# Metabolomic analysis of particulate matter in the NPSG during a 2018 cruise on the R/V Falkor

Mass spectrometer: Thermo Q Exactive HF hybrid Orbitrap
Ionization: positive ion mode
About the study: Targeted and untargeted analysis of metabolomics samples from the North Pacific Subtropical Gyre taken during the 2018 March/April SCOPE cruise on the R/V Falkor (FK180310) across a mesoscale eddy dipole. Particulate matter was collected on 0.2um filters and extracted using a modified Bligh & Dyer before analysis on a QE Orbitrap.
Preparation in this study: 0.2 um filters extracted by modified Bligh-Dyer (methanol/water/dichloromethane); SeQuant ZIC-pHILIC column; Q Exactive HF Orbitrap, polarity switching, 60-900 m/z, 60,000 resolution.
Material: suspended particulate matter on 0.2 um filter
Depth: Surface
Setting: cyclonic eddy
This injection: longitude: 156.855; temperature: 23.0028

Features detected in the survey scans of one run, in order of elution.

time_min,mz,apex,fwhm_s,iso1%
13.91,315.180,6.3e4,28,-
13.91,299.149,5.7e4,83,-
13.91,244.191,5.7e4,89,-
13.91,222.149,5.5e4,117,-
13.91,335.189,4.8e4,22,-
13.91,354.940,4.6e4,15,-
13.91,275.149,4.5e4,5,-
13.91,138.055,4.3e4,30,-
13.91,256.264,4.1e4,18,-
13.92,141.007,1.6e5,98,-
13.92,260.149,1.2e5,426,-
13.92,301.165,7.9e4,253,-
13.92,108.081,5.2e4,281,-
13.92,418.244,5.1e4,67,-
13.92,160.097,4.9e4,14,-
13.92,259.118,4.0e4,19,-
13.94,269.035,1.4e5,240,-
13.94,257.138,1.1e5,306,-
13.94,95.050,8.8e4,12,-
13.94,199.133,7.1e4,128,-
13.94,133.101,7.0e4,233,-
13.94,163.075,6.8e4,92,-
13.94,311.185,6.3e4,100,-
13.94,364.197,6.3e4,199,-
13.94,207.102,6.2e4,62,-
13.94,130.050,6.2e4,37,-
13.94,241.155,6.0e4,114,-
13.94,420.259,5.7e4,260,-
13.94,325.201,5.6e4,40,-
13.94,196.133,5.4e4,276,-
13.94,292.139,5.0e4,19,-
13.94,287.149,4.7e4,29,-
13.95,276.196,2.1e5,574,-
13.95,149.023,1.9e5,610,-
13.95,195.138,1.6e5,467,-
13.95,228.196,1.6e5,483,-
13.95,380.228,1.2e5,300,-
13.95,215.164,9.5e4,305,-
13.95,285.170,8.8e4,262,-
13.95,143.004,8.4e4,101,-
13.95,360.202,6.0e4,59,-
13.95,251.164,5.6e4,33,-
13.95,268.154,4.0e4,8,-
13.97,94.546,2.6e5,15,-
13.97,142.123,4.9e4,11,-
13.98,313.165,5.2e4,52,-
14.00,187.097,9.7e4,239,-
14.00,146.081,8.9e4,282,-
14.00,177.127,7.7e4,315,-
14.00,175.112,5.6e4,60,-
14.00,143.107,4.2e4,10,-
14.01,290.196,6.8e4,107,-
14.01,147.117,5.6e4,239,-
14.01,117.103,4.8e4,8,-
14.01,338.217,3.9e4,16,-
14.03,112.084,5.6e4,117,-
14.03,173.117,4.4e4,16,-
14.03,220.118,4.3e4,9,-
14.03,304.212,3.9e4,24,-
14.04,184.030,2.5e5,187,-
14.04,272.149,4.3e4,4,-
14.04,183.078,4.2e4,11,-
14.12,195.025,1.0e5,43,-
14.12,159.017,6.3e4,199,-
14.12,436.254,5.1e4,230,-
14.12,432.259,4.0e4,9,-
14.13,189.160,6.9e4,31,-
14.13,91.030,4.9e4,71,-
14.13,315.180,4.5e4,34,-
14.13,292.139,4.3e4,10,-
14.13,140.997,4.2e4,6,-
14.13,360.238,4.0e4,13,-
14.13,294.155,3.8e4,9,-
14.13,107.050,3.7e4,15,-
14.13,226.144,3.7e4,5,-
14.15,95.050,7.8e4,7,-
14.15,143.070,4.8e4,16,-
14.15,337.205,4.1e4,7,-
14.18,94.546,2.6e5,16,-
14.18,202.108,4.8e4,68,-
14.20,237.112,4.6e4,10,-
14.20,126.092,4.4e4,19,-
14.21,95.050,7.4e4,6,-
14.26,184.075,5.5e4,25,-
14.26,167.143,4.3e4,91,-
14.26,325.202,4.3e4,57,-
14.26,264.181,3.8e4,7,-
14.28,140.082,2.9e5,5,-
14.28,125.071,2.9e5,42,-
14.28,113.071,2.9e5,5,-
14.28,122.072,2.8e5,4,-
14.28,103.087,2.6e5,4,-
14.28,127.087,2.6e5,4,-
14.28,95.061,2.2e5,4,-
14.28,126.066,2.1e5,12,-
14.28,99.056,2.0e5,113,-
14.28,111.056,2.0e5,5,-
14.28,125.108,1.5e5,91,-
14.28,152.082,1.3e5,4,-
14.28,131.082,1.2e5,6,-
